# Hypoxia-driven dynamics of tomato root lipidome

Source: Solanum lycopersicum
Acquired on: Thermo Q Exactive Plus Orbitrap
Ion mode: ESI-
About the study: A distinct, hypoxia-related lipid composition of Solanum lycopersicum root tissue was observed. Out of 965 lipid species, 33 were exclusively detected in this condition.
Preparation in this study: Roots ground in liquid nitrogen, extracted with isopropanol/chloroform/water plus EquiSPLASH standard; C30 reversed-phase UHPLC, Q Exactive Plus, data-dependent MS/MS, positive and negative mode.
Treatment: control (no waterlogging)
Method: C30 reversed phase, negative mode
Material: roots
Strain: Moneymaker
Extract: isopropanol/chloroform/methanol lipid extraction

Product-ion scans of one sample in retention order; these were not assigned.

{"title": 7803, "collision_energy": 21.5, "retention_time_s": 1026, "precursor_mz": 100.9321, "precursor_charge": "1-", "mz_values": [58.973, 59.939, 70.921, 100.932], "intensity_values": [1, 1, 8, 100]}

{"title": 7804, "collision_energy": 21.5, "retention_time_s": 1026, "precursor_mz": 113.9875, "mz_values": [68.994, 69.998, 97.930, 113.988], "intensity_values": [100, 78, 7, 19]}

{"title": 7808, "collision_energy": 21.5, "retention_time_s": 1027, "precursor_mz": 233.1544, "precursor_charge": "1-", "mz_values": [60.054, 71.031, 128.086, 188.942, 190.945, 200.940, 228.056, 233.154], "intensity_values": [1, 5, 1, 2, 1, 2, 1, 100]}

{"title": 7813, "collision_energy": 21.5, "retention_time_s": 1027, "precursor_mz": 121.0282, "mz_values": [52.691, 71.207, 71.211, 90.923, 121.028], "intensity_values": [4, 13, 9, 4, 100]}

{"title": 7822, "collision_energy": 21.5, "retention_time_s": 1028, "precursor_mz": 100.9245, "mz_values": [57.033, 100.925], "intensity_values": [2, 100]}

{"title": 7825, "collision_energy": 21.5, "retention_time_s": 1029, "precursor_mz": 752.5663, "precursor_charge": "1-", "mz_values": [68.994, 112.984], "intensity_values": [7, 100]}

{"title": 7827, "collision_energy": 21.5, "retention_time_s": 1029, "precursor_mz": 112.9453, "mz_values": [68.994], "intensity_values": [100]}

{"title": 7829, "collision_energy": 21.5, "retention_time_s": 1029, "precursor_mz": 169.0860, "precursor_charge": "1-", "mz_values": [70.940, 82.362, 125.096, 128.390, 169.085], "intensity_values": [36, 6, 100, 6, 35]}

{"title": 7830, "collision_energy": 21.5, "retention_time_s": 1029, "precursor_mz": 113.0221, "mz_values": [68.994], "intensity_values": [100]}

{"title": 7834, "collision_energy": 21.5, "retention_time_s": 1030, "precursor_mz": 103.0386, "mz_values": [54.997, 57.033, 72.996, 99.924, 100.924, 103.039], "intensity_values": [16, 100, 19, 17, 30, 42]}

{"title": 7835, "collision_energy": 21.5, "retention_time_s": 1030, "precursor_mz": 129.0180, "mz_values": [53.000, 85.028, 96.025, 109.938, 129.018], "intensity_values": [61, 91, 49, 56, 100]}

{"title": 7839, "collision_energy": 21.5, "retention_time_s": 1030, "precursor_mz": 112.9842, "mz_values": [68.994, 112.984], "intensity_values": [100, 10]}

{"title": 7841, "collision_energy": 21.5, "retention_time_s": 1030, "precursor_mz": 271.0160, "mz_values": [70.576, 72.383, 89.745, 112.984, 137.651, 157.750, 164.927, 175.237], "intensity_values": [76, 11, 12, 100, 11, 11, 12, 12]}

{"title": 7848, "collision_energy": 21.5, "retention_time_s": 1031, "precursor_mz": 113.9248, "mz_values": [68.994, 69.998, 70.997, 97.930, 113.925], "intensity_values": [100, 86, 12, 10, 68]}

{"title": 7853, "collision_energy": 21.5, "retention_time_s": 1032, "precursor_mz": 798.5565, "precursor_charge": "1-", "mz_values": [89.966, 100.932, 109.149, 115.919, 158.974, 202.112, 236.872, 281.915, 478.585], "intensity_values": [3, 11, 3, 37, 100, 3, 3, 4, 4]}

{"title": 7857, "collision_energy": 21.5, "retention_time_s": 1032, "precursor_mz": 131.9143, "mz_values": [99.924, 100.932, 115.919], "intensity_values": [11, 6, 100]}

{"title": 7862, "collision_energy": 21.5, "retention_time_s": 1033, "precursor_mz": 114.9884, "mz_values": [68.994, 69.997, 87.926, 97.930, 99.924, 114.989], "intensity_values": [53, 4, 4, 13, 100, 8]}

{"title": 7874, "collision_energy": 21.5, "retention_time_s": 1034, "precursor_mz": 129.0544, "mz_values": [75.956, 85.028, 129.054], "intensity_values": [79, 100, 66]}

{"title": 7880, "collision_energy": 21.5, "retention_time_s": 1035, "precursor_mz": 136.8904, "mz_values": [71.044, 71.048, 93.033, 93.044, 103.117, 136.890], "intensity_values": [11, 16, 14, 13, 4, 100]}

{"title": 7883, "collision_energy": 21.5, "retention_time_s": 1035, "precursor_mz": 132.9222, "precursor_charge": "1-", "mz_values": [100.932, 115.919, 116.919, 132.922], "intensity_values": [5, 100, 4, 20]}

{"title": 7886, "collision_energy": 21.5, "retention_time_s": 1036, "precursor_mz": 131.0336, "mz_values": [73.054, 85.064, 86.007, 87.044, 99.924, 113.925, 131.034], "intensity_values": [13, 33, 13, 62, 44, 100, 23]}

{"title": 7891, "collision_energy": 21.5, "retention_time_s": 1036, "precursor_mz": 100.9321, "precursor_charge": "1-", "mz_values": [99.924, 100.925, 100.932, 100.944, 100.966], "intensity_values": [38, 38, 100, 17, 1]}

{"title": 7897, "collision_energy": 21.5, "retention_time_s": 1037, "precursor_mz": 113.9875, "mz_values": [68.994, 69.998, 97.930, 113.987], "intensity_values": [100, 91, 11, 21]}

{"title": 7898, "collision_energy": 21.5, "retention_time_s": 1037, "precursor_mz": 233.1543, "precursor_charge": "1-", "mz_values": [159.065, 185.841, 188.943, 200.939, 201.941, 233.154], "intensity_values": [1, 1, 2, 3, 3, 100]}

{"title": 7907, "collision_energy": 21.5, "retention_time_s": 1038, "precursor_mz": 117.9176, "mz_values": [99.924, 100.925, 101.923, 117.918], "intensity_values": [100, 14, 5, 40]}

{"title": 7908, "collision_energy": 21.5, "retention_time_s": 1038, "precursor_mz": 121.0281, "mz_values": [59.780, 66.964, 95.530, 97.263, 97.269, 121.028], "intensity_values": [3, 3, 3, 8, 6, 100]}

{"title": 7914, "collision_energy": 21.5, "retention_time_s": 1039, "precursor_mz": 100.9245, "mz_values": [96.125, 100.925], "intensity_values": [2, 100]}

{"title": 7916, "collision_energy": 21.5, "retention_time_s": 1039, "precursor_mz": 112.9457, "mz_values": [68.994], "intensity_values": [100]}

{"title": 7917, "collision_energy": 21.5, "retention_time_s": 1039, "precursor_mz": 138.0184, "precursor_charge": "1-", "mz_values": [64.228, 70.832, 108.020, 138.018], "intensity_values": [5, 25, 9, 100]}

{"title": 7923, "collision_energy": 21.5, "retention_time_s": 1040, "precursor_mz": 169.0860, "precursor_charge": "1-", "mz_values": [70.938, 70.942, 125.096, 169.086], "intensity_values": [38, 15, 100, 40]}

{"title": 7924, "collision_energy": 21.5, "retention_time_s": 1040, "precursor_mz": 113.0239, "mz_values": [68.994], "intensity_values": [100]}

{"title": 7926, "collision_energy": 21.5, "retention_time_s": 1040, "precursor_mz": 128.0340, "mz_values": [58.635, 60.528, 66.273, 71.206, 71.210, 79.630, 89.618, 92.614, 128.034], "intensity_values": [15, 17, 18, 38, 62, 20, 17, 18, 100]}

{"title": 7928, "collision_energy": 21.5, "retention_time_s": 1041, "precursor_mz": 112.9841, "mz_values": [68.994, 112.984], "intensity_values": [100, 11]}

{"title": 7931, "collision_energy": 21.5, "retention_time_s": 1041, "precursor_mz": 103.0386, "mz_values": [57.033, 59.049, 100.924, 103.038], "intensity_values": [100, 31, 22, 28]}

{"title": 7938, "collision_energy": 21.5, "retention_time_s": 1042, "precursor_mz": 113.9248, "mz_values": [68.994, 69.998, 97.930, 113.925], "intensity_values": [100, 85, 5, 55]}

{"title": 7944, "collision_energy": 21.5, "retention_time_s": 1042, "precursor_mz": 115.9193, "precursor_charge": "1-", "mz_values": [70.273, 99.924, 115.919], "intensity_values": [4, 12, 100]}

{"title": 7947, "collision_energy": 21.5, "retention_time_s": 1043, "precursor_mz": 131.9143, "mz_values": [70.324, 70.328, 99.924, 100.932, 115.919], "intensity_values": [14, 9, 11, 6, 100]}

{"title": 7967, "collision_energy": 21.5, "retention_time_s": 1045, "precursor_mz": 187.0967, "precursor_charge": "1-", "mz_values": [65.071, 99.924, 125.096, 126.100, 142.897, 143.898, 158.892, 159.893, 187.097], "intensity_values": [3, 4, 46, 3, 10, 14, 16, 18, 100]}

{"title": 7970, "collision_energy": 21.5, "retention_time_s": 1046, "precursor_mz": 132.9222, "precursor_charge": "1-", "mz_values": [100.932, 115.919, 116.919, 132.922], "intensity_values": [5, 100, 3, 17]}

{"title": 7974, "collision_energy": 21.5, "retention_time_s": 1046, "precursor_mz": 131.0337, "mz_values": [71.901, 85.064, 87.044, 99.925, 113.925, 131.034], "intensity_values": [15, 47, 85, 50, 100, 36]}

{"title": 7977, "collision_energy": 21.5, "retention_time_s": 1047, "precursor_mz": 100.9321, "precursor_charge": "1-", "mz_values": [99.924, 100.925, 100.932, 100.944], "intensity_values": [34, 41, 100, 14]}

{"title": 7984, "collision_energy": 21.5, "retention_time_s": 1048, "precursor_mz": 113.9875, "mz_values": [59.049, 68.994, 69.998, 97.930, 113.988], "intensity_values": [3, 100, 82, 5, 19]}

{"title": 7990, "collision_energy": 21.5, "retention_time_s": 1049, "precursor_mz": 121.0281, "mz_values": [70.904, 94.028, 100.931, 121.028], "intensity_values": [15, 4, 3, 100]}

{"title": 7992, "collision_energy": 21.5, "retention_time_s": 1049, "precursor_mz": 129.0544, "mz_values": [58.356, 71.203, 71.210, 124.809], "intensity_values": [32, 33, 100, 35]}

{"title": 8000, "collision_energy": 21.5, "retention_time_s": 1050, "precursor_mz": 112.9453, "mz_values": [68.994], "intensity_values": [100]}

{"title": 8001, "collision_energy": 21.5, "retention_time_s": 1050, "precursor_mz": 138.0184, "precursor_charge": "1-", "mz_values": [50.778, 65.684, 71.198, 71.203, 108.020, 138.018], "intensity_values": [5, 6, 10, 19, 6, 100]}

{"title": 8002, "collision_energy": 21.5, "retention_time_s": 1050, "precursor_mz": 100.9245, "mz_values": [99.924, 100.925, 100.932, 100.944, 101.023], "intensity_values": [35, 39, 100, 16, 1]}

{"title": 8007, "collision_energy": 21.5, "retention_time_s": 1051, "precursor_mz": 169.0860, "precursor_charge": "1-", "mz_values": [52.034, 70.939, 125.096, 134.039, 169.086], "intensity_values": [7, 48, 100, 7, 34]}

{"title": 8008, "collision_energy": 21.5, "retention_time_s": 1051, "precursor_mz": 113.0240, "mz_values": [68.994], "intensity_values": [100]}

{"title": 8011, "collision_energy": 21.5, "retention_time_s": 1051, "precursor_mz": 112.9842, "mz_values": [68.994, 112.984], "intensity_values": [100, 11]}

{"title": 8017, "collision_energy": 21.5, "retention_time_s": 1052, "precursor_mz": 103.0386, "mz_values": [57.033, 59.049, 78.904, 100.924, 103.038], "intensity_values": [100, 27, 10, 31, 36]}

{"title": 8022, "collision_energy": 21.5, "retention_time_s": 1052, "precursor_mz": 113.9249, "mz_values": [68.994, 69.998, 71.030, 97.930, 113.925], "intensity_values": [100, 85, 11, 8, 58]}

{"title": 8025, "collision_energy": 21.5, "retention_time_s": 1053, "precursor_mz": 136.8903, "mz_values": [93.033, 93.044, 136.890], "intensity_values": [13, 6, 100]}

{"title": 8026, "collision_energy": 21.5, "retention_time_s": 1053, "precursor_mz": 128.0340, "mz_values": [57.543, 70.637, 70.997, 111.696, 128.034], "intensity_values": [16, 100, 15, 15, 97]}

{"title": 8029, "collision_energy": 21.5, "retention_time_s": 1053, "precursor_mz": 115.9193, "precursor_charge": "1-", "mz_values": [70.275, 99.924, 115.919], "intensity_values": [3, 11, 100]}

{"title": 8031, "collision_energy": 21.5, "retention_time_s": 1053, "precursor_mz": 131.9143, "mz_values": [52.044, 99.924, 100.932, 115.919], "intensity_values": [3, 13, 9, 100]}

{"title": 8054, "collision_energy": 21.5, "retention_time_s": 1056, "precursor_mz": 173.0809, "mz_values": [59.012, 99.924, 111.080, 115.919, 116.927, 129.878, 173.081], "intensity_values": [8, 15, 61, 12, 12, 7, 100]}

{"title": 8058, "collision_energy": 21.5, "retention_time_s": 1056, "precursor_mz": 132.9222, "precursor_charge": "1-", "mz_values": [100.932, 115.919, 116.919, 132.922], "intensity_values": [5, 100, 5, 23]}

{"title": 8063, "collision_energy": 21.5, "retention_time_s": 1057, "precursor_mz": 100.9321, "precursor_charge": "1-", "mz_values": [99.924, 100.925, 100.932, 100.944], "intensity_values": [35, 43, 100, 18]}

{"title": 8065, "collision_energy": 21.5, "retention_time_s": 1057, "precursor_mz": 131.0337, "mz_values": [82.035, 85.064, 87.044, 99.924, 113.925, 131.034], "intensity_values": [16, 46, 71, 59, 100, 24]}

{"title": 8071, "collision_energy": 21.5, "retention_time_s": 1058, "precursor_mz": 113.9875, "mz_values": [68.994, 69.998, 70.916, 70.921, 97.930, 113.988], "intensity_values": [100, 96, 8, 7, 8, 20]}

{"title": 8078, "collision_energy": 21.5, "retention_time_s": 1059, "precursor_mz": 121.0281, "mz_values": [52.893, 86.020, 94.028, 121.028], "intensity_values": [3, 3, 4, 100]}

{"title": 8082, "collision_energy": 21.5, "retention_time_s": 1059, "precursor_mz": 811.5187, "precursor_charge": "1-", "mz_values": [100.932, 115.919, 158.974, 485.201, 808.255], "intensity_values": [12, 44, 100, 3, 3]}

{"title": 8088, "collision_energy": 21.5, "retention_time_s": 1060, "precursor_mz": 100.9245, "mz_values": [56.965, 100.925], "intensity_values": [2, 100]}

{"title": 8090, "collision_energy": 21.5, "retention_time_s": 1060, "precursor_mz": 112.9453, "mz_values": [68.994], "intensity_values": [100]}

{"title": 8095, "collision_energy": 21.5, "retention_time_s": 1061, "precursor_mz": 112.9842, "mz_values": [68.994, 112.984], "intensity_values": [100, 11]}

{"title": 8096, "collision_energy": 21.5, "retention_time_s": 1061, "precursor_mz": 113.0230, "mz_values": [68.994], "intensity_values": [100]}

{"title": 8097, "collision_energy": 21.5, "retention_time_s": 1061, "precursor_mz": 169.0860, "mz_values": [84.113, 89.017, 125.059, 125.096, 169.086], "intensity_values": [7, 6, 10, 100, 44]}

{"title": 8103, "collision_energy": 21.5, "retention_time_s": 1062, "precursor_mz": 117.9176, "mz_values": [99.924, 100.925, 100.930, 101.923, 117.918], "intensity_values": [100, 16, 3, 6, 39]}

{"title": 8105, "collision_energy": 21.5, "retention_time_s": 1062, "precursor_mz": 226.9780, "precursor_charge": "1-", "mz_values": [68.994, 69.947, 112.984], "intensity_values": [7, 7, 100]}

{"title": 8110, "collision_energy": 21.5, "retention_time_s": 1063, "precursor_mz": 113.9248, "mz_values": [68.994, 69.998, 71.027, 71.032, 97.930, 113.925], "intensity_values": [100, 89, 8, 5, 7, 67]}

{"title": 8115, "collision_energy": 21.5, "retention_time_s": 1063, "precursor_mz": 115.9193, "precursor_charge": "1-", "mz_values": [70.622, 97.930, 99.924, 115.919], "intensity_values": [3, 1, 11, 100]}

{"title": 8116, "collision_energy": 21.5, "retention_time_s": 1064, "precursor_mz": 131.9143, "mz_values": [99.924, 100.932, 115.919], "intensity_values": [15, 6, 100]}

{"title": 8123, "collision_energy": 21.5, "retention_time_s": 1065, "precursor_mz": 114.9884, "mz_values": [68.994, 70.897, 70.902, 97.930, 99.924, 114.988], "intensity_values": [72, 9, 22, 20, 100, 7]}
